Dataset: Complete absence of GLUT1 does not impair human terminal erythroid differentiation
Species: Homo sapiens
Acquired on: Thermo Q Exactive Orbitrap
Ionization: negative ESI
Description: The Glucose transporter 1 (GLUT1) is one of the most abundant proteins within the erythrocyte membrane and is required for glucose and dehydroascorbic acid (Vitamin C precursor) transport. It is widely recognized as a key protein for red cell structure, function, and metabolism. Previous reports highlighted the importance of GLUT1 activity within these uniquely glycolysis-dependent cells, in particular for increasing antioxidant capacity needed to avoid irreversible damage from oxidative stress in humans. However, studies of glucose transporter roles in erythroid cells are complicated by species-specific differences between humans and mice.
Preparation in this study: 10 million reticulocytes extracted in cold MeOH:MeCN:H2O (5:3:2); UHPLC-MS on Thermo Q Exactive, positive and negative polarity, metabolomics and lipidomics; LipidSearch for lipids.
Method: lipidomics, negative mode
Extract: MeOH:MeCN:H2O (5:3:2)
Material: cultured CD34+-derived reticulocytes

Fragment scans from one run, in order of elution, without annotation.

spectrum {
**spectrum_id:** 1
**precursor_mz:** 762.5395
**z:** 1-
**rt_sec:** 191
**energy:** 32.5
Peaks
{59.012, 64}
{61.987, 999}
{78.958, 190}
{92.099, 117}
{145.837, 43}
{168.042, 99}
{227.201, 85}
{242.009, 52}
{253.217, 120}
{281.248, 51}
{475.750, 48}
{688.535, 86}
}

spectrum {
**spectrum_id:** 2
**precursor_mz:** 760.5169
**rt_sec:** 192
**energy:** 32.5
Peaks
{59.012, 62}
{78.958, 999}
{83.985, 36}
{152.995, 220}
{168.042, 670}
{169.045, 77}
{206.843, 38}
{253.217, 100}
{255.233, 148}
{281.247, 197}
{283.265, 171}
{419.257, 43}
{472.469, 35}
{685.530, 40}
{686.423, 42}
{686.534, 539}
{704.365, 33}
{707.481, 39}
}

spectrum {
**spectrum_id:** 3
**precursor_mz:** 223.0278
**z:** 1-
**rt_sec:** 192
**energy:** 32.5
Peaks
{59.012, 11}
{66.059, 6}
{74.989, 59}
{92.099, 19}
{92.104, 14}
{93.000, 13}
{149.008, 40}
{206.997, 17}
{223.028, 999}
}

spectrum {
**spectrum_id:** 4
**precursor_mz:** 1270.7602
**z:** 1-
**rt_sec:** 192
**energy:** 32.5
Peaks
{92.096, 220}
{92.101, 999}
{268.993, 212}
{393.857, 246}
{1055.148, 241}
}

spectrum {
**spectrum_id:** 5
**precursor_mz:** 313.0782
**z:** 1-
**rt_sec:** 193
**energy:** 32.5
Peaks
{71.097, 64}
{74.989, 170}
{91.021, 999}
{279.938, 66}
{308.798, 63}
}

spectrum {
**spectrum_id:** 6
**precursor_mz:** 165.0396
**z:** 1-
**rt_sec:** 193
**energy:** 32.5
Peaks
{74.989, 86}
{75.965, 22}
{79.956, 33}
{91.020, 32}
{92.100, 79}
{93.000, 27}
{121.028, 67}
{149.008, 999}
{165.040, 193}
}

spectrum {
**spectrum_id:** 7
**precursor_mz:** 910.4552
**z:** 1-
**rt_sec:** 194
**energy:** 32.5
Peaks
{78.958, 422}
{92.100, 999}
{92.105, 339}
{178.884, 404}
{179.891, 260}
{196.894, 759}
{202.945, 237}
{283.263, 501}
{377.888, 255}
{463.145, 258}
{806.424, 303}
}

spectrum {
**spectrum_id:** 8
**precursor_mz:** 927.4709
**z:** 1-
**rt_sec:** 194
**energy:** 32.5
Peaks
{75.935, 639}
{79.984, 555}
{170.169, 636}
{231.884, 681}
{234.088, 562}
{283.265, 999}
{554.213, 632}
}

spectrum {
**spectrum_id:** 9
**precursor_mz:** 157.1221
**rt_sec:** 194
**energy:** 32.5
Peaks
{55.029, 32}
{59.012, 194}
{68.039, 26}
{79.896, 29}
{92.098, 67}
{92.104, 64}
{98.938, 171}
{113.095, 45}
{113.925, 501}
{114.933, 67}
{157.122, 999}
}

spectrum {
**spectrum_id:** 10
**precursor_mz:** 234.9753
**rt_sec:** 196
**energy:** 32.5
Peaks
{59.012, 999}
{131.971, 24}
{148.937, 34}
{207.952, 73}
}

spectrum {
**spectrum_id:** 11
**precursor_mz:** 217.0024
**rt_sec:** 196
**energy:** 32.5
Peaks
{55.047, 22}
{59.012, 999}
{87.093, 28}
{105.050, 31}
{157.137, 27}
{174.991, 366}
{195.776, 26}
{217.002, 185}
}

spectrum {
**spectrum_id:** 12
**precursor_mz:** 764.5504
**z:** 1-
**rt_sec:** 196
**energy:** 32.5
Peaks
{59.012, 100}
{61.987, 999}
{78.958, 194}
{80.962, 22}
{92.099, 33}
{168.042, 132}
{224.069, 26}
{227.201, 606}
{227.224, 22}
{255.233, 535}
{303.232, 21}
{687.545, 46}
{690.551, 62}
}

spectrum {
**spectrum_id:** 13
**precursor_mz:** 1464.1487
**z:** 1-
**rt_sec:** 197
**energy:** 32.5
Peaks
{168.042, 420}
{221.877, 76}
{284.346, 82}
{551.962, 82}
{687.545, 999}
{700.486, 83}
{737.509, 100}
{900.318, 87}
{1027.786, 89}
{1268.300, 96}
}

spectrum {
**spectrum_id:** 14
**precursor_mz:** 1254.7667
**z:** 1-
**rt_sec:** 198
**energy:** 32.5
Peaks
{92.100, 999}
{96.972, 332}
{418.333, 361}
{447.537, 342}
{936.062, 404}
{1078.784, 343}
}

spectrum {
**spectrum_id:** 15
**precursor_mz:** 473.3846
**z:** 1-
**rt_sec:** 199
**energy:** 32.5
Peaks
{59.012, 55}
{59.029, 42}
{87.885, 42}
{91.128, 48}
{92.099, 195}
{219.087, 435}
{249.191, 45}
{387.277, 337}
{457.354, 440}
{473.386, 999}
}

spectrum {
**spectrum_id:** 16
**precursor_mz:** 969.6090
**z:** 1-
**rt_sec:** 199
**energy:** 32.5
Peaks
{71.012, 450}
{83.012, 343}
{88.951, 140}
{92.101, 999}
{95.012, 357}
{205.159, 432}
{213.764, 148}
{396.342, 190}
{456.681, 160}
{493.379, 162}
{533.275, 788}
{607.752, 169}
{712.299, 205}
{751.446, 585}
}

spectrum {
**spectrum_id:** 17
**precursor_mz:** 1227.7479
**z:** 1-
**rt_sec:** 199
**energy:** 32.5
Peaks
{92.098, 199}
{92.103, 340}
{154.832, 150}
{205.159, 135}
{221.154, 999}
{229.916, 148}
{243.731, 157}
{277.182, 171}
{279.119, 139}
{286.982, 152}
{466.385, 181}
{498.556, 155}
{595.726, 163}
{640.967, 180}
{751.439, 229}
{915.600, 475}
{969.606, 436}
{1192.077, 178}
}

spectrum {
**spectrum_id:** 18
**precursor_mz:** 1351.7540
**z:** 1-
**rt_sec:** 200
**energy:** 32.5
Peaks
{115.919, 999}
{134.066, 341}
{355.486, 360}
{616.581, 343}
}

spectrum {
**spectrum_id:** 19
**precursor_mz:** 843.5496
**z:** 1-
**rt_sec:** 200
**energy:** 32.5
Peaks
{59.012, 146}
{61.987, 999}
{78.957, 41}
{92.097, 54}
{92.103, 48}
{255.233, 110}
{256.235, 67}
{257.240, 63}
{279.233, 373}
{280.236, 229}
{281.249, 287}
{282.252, 153}
{303.233, 116}
{304.237, 172}
{305.238, 70}
{318.033, 27}
{356.742, 25}
{769.560, 49}
}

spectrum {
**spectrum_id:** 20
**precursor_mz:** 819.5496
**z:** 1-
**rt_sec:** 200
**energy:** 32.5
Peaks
{59.012, 37}
{61.987, 999}
{92.100, 56}
{255.233, 92}
{256.237, 69}
{257.239, 44}
{279.232, 197}
{280.236, 186}
{281.240, 132}
{282.244, 29}
{505.317, 21}
}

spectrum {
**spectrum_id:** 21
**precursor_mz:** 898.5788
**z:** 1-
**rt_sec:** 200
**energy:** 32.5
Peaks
{80.899, 111}
{90.025, 117}
{104.051, 114}
{106.063, 122}
{107.980, 122}
{141.016, 999}
{172.154, 148}
{279.234, 135}
{441.883, 147}
{471.390, 155}
{587.048, 151}
{718.543, 143}
{740.830, 146}
}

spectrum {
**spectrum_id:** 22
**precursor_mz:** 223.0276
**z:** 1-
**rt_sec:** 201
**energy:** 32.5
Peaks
{59.012, 36}
{74.989, 49}
{92.101, 56}
{139.041, 16}
{149.009, 17}
{168.857, 16}
{206.995, 34}
{223.028, 999}
}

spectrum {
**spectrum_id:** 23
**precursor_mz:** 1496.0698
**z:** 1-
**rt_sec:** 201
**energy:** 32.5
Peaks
{103.875, 110}
{103.912, 127}
{176.195, 126}
{255.234, 834}
{299.981, 137}
{303.233, 999}
{350.805, 133}
{376.915, 118}
{738.513, 194}
{1051.434, 164}
}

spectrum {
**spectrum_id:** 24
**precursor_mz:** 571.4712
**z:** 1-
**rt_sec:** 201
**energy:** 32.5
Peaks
{61.987, 999}
{92.099, 417}
{114.041, 108}
{116.919, 117}
{117.154, 130}
{137.178, 115}
{370.335, 135}
{471.838, 120}
{527.547, 138}
}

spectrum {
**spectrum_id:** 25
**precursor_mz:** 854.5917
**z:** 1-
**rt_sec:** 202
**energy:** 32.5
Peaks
{61.987, 44}
{66.900, 36}
{73.949, 38}
{85.085, 39}
{92.101, 169}
{130.083, 42}
{177.038, 43}
{259.244, 60}
{269.249, 469}
{303.233, 999}
{494.324, 62}
{524.027, 55}
{531.280, 47}
{617.060, 53}
{780.562, 83}
}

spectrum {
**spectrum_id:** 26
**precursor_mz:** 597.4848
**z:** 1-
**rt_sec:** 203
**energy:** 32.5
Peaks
{61.987, 999}
{92.100, 259}
{113.949, 52}
{342.186, 62}
}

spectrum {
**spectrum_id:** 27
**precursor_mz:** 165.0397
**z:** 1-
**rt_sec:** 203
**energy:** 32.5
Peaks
{74.989, 72}
{91.021, 46}
{92.099, 41}
{93.000, 23}
{121.028, 69}
{149.008, 999}
{165.040, 216}
}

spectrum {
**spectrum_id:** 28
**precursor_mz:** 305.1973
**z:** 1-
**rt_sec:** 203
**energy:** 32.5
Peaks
{59.013, 96}
{62.021, 74}
{89.955, 86}
{92.102, 366}
{219.087, 999}
{289.166, 557}
{305.197, 969}
}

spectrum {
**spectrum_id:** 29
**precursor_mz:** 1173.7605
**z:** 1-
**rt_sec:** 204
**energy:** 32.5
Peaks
{101.085, 64}
{104.004, 61}
{175.208, 62}
{257.154, 719}
{260.831, 73}
{277.180, 191}
{329.671, 68}
{387.219, 109}
{399.319, 69}
{455.012, 65}
{459.233, 81}
{546.759, 76}
{654.095, 72}
{780.608, 83}
{943.061, 71}
{1064.943, 83}
{1173.762, 999}
}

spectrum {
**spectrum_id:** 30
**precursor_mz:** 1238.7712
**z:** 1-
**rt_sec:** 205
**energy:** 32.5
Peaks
{92.098, 853}
{92.104, 999}
{166.207, 389}
{168.145, 342}
{551.490, 323}
{650.346, 332}
{1208.848, 351}
}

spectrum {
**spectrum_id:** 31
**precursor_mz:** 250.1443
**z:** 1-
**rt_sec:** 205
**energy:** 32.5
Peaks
{55.955, 76}
{61.017, 99}
{172.904, 93}
{250.144, 999}
}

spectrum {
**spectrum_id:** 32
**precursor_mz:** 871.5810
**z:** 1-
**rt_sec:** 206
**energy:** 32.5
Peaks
{61.987, 999}
{73.108, 61}
{92.100, 273}
{92.105, 61}
{152.948, 72}
{255.233, 150}
{281.248, 163}
{283.265, 177}
{284.268, 206}
{303.233, 89}
{305.247, 328}
{306.251, 222}
{316.232, 73}
{333.282, 134}
{442.863, 75}
{485.870, 68}
{666.039, 75}
{834.337, 81}
}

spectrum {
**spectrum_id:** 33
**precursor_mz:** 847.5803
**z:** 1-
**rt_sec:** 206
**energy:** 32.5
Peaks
{61.987, 999}
{76.089, 71}
{92.099, 122}
{92.104, 106}
{154.861, 75}
{280.238, 106}
{321.299, 75}
{777.324, 85}
}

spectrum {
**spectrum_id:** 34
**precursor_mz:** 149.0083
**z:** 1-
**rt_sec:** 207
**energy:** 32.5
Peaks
{65.013, 121}
{65.997, 78}
{149.009, 999}
}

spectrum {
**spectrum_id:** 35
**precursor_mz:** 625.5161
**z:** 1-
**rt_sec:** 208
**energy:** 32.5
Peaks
{55.016, 42}
{61.987, 999}
{66.011, 50}
{92.103, 190}
{208.791, 76}
{376.163, 60}
{401.042, 56}
{585.171, 72}
}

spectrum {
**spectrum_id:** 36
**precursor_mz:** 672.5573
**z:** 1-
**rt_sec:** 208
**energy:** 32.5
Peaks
{59.012, 367}
{87.024, 236}
{92.099, 999}
{303.956, 243}
{356.295, 542}
{511.121, 277}
{558.386, 284}
}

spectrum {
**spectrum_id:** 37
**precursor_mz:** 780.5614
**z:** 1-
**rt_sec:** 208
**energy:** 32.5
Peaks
{57.916, 121}
{68.008, 131}
{128.922, 120}
{143.969, 168}
{255.233, 999}
{281.249, 525}
{303.232, 206}
{331.264, 516}
{332.265, 160}
{540.609, 161}
{643.049, 155}
{708.927, 153}
}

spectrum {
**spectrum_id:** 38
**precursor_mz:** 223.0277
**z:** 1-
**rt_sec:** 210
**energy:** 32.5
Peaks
{58.066, 12}
{59.012, 39}
{71.930, 12}
{74.989, 45}
{92.099, 48}
{97.121, 13}
{110.052, 18}
{149.008, 24}
{200.785, 14}
{223.028, 999}
}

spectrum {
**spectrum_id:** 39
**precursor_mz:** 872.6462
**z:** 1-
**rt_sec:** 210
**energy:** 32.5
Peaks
{61.987, 999}
{78.957, 222}
{92.101, 212}
{111.880, 53}
{112.873, 53}
{168.042, 107}
{171.021, 56}
{188.059, 59}
{222.184, 46}
{281.248, 89}
{283.265, 59}
{307.265, 148}
{309.277, 77}
{335.294, 107}
{746.409, 57}
}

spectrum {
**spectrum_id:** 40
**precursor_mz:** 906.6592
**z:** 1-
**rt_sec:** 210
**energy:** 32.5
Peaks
{71.066, 195}
{92.103, 692}
{143.942, 197}
{303.235, 999}
{399.941, 215}
{459.285, 196}
{630.066, 227}
{695.410, 256}
}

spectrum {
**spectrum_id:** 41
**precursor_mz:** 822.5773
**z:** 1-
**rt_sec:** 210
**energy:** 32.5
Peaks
{61.987, 585}
{113.897, 147}
{281.248, 999}
{283.265, 470}
{338.023, 144}
{686.919, 148}
{774.746, 189}
}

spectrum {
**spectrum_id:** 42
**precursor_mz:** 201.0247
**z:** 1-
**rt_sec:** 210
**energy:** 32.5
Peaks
{59.012, 999}
{92.101, 21}
{121.882, 22}
{157.035, 103}
{159.014, 26}
{201.025, 144}
}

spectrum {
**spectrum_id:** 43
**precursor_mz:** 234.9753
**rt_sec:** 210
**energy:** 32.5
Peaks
{59.012, 999}
{148.938, 26}
{207.952, 54}
}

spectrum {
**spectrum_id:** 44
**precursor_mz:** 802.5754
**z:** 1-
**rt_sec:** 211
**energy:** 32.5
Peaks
{57.082, 377}
{78.958, 447}
{92.098, 803}
{92.103, 999}
{136.977, 452}
{178.102, 498}
{230.081, 431}
{278.020, 445}
{331.264, 717}
{357.281, 469}
{459.546, 519}
}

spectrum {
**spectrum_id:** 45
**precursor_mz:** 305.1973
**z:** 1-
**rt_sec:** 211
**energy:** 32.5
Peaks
{59.012, 102}
{82.927, 90}
{92.099, 324}
{175.059, 112}
{182.982, 101}
{219.087, 948}
{289.166, 457}
{305.198, 999}
}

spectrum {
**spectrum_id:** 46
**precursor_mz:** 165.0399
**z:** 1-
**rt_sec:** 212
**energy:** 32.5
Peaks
{74.989, 59}
{79.956, 41}
{80.964, 30}
{93.000, 29}
{105.992, 23}
{121.028, 23}
{149.008, 999}
{165.040, 177}
}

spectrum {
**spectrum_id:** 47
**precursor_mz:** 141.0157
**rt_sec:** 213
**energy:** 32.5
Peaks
{59.012, 999}
{92.101, 21}
}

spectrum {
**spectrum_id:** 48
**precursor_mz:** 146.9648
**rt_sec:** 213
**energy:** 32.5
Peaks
{61.987, 999}
}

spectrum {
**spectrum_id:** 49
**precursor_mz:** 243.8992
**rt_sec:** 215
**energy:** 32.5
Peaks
{61.987, 999}
{77.024, 22}
{97.995, 21}
{115.919, 65}
{121.868, 27}
{151.912, 31}
{162.959, 21}
{197.906, 289}
{222.125, 25}
{243.899, 133}
}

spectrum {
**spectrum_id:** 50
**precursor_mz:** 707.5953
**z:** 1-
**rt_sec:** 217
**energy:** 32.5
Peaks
{61.987, 999}
{64.024, 32}
{76.040, 33}
{80.908, 32}
{100.979, 29}
{283.120, 43}
{451.350, 38}
{613.635, 36}
}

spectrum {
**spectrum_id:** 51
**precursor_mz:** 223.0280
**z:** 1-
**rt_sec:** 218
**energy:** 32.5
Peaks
{54.920, 23}
{59.012, 98}
{61.987, 148}
{74.989, 28}
{92.098, 48}
{149.100, 29}
{223.028, 999}
}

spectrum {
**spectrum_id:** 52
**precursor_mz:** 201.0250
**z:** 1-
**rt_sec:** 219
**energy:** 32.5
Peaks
{59.012, 999}
{61.987, 54}
{99.924, 26}
{125.096, 25}
{157.035, 81}
{159.014, 23}
{201.025, 150}
}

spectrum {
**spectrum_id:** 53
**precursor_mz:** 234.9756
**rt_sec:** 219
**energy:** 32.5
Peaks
{59.012, 999}
{131.971, 22}
{148.938, 35}
{207.952, 76}
}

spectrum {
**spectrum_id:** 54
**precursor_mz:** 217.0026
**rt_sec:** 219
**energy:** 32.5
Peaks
{59.012, 999}
{61.987, 455}
{132.981, 26}
{170.886, 261}
{174.991, 335}
{217.002, 150}
}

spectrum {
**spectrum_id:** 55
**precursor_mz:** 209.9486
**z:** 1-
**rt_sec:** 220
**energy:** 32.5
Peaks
{61.987, 999}
{65.978, 24}
{200.086, 29}
{209.948, 368}
}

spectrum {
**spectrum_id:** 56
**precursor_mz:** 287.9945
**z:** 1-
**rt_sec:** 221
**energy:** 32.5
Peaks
{52.047, 31}
{54.064, 32}
{59.012, 999}
{116.927, 40}
{132.116, 40}
{195.079, 41}
{203.972, 92}
{227.972, 62}
}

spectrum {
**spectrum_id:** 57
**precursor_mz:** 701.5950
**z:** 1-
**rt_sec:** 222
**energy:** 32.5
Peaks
{50.916, 134}
{50.993, 119}
{53.967, 130}
{59.012, 999}
{83.098, 151}
{198.233, 159}
{387.276, 395}
{641.575, 631}
{644.775, 223}
}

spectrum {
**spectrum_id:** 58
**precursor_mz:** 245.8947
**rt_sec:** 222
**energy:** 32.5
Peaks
{61.987, 999}
{63.991, 37}
{199.901, 312}
{245.895, 157}
}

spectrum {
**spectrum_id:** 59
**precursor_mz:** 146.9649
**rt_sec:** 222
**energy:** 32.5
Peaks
{61.987, 999}
}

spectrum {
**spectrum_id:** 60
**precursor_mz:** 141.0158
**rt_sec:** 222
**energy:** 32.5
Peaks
{59.012, 999}
}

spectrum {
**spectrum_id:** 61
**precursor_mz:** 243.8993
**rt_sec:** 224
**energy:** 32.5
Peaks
{61.987, 999}
{92.100, 20}
{115.919, 38}
{151.913, 30}
{197.906, 333}
{243.899, 136}
}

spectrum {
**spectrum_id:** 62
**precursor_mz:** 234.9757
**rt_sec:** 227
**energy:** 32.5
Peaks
{59.012, 999}
{148.938, 34}
{207.952, 45}
}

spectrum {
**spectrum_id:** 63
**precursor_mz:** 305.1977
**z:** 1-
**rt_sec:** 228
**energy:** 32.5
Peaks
{59.012, 370}
{71.998, 114}
{92.099, 136}
{141.015, 154}
{202.038, 116}
{219.087, 999}
{259.212, 122}
{289.168, 574}
{305.197, 875}
}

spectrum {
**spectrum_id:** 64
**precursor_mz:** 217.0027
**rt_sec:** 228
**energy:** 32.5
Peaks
{59.012, 999}
{61.987, 509}
{132.980, 27}
{170.886, 301}
{174.992, 342}
{217.002, 163}
}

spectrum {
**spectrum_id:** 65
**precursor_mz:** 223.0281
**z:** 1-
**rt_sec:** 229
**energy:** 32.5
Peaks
{59.012, 202}
{61.987, 292}
{74.989, 73}
{223.028, 999}
}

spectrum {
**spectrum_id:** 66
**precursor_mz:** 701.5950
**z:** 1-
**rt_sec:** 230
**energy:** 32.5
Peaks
{58.029, 124}
{59.012, 999}
{92.101, 197}
{137.010, 169}
{141.017, 121}
{202.762, 139}
{207.094, 141}
{283.169, 137}
{376.215, 138}
{387.276, 363}
{641.576, 687}
}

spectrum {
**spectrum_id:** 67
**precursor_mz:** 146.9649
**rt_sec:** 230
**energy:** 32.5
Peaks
{61.987, 999}
}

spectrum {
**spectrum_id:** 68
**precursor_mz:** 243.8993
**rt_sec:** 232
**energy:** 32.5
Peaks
{61.987, 999}
{100.932, 22}
{115.919, 40}
{151.913, 24}
{197.906, 271}
{243.899, 119}
}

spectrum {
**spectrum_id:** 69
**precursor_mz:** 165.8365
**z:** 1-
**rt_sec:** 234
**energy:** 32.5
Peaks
{52.164, 22}
{54.093, 21}
{65.541, 29}
{66.508, 25}
{150.008, 59}
{156.710, 27}
{165.836, 999}
}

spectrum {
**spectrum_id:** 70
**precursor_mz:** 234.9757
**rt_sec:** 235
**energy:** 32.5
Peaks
{59.012, 999}
{102.932, 29}
{131.971, 26}
{148.938, 42}
{175.962, 22}
{207.951, 71}
}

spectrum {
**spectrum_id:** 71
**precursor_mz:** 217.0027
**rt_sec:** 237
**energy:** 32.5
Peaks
{59.012, 999}
{61.987, 536}
{124.893, 22}
{170.886, 285}
{174.992, 413}
{194.099, 21}
{217.002, 172}
}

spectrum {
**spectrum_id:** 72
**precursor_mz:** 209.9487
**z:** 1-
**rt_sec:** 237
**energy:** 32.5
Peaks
{61.987, 999}
{209.948, 400}
}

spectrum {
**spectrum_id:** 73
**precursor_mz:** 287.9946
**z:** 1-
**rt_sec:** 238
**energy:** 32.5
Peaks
{54.028, 30}
{59.012, 999}
{90.079, 35}
{92.100, 44}
{115.920, 34}
{120.042, 39}
{154.934, 38}
{203.972, 112}
{227.972, 66}
}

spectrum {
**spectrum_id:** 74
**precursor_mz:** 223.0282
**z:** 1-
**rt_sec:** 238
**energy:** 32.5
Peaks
{59.012, 205}
{61.987, 226}
{70.945, 70}
{89.874, 55}
{141.016, 115}
{149.008, 68}
{182.156, 46}
{209.192, 61}
{223.028, 999}
}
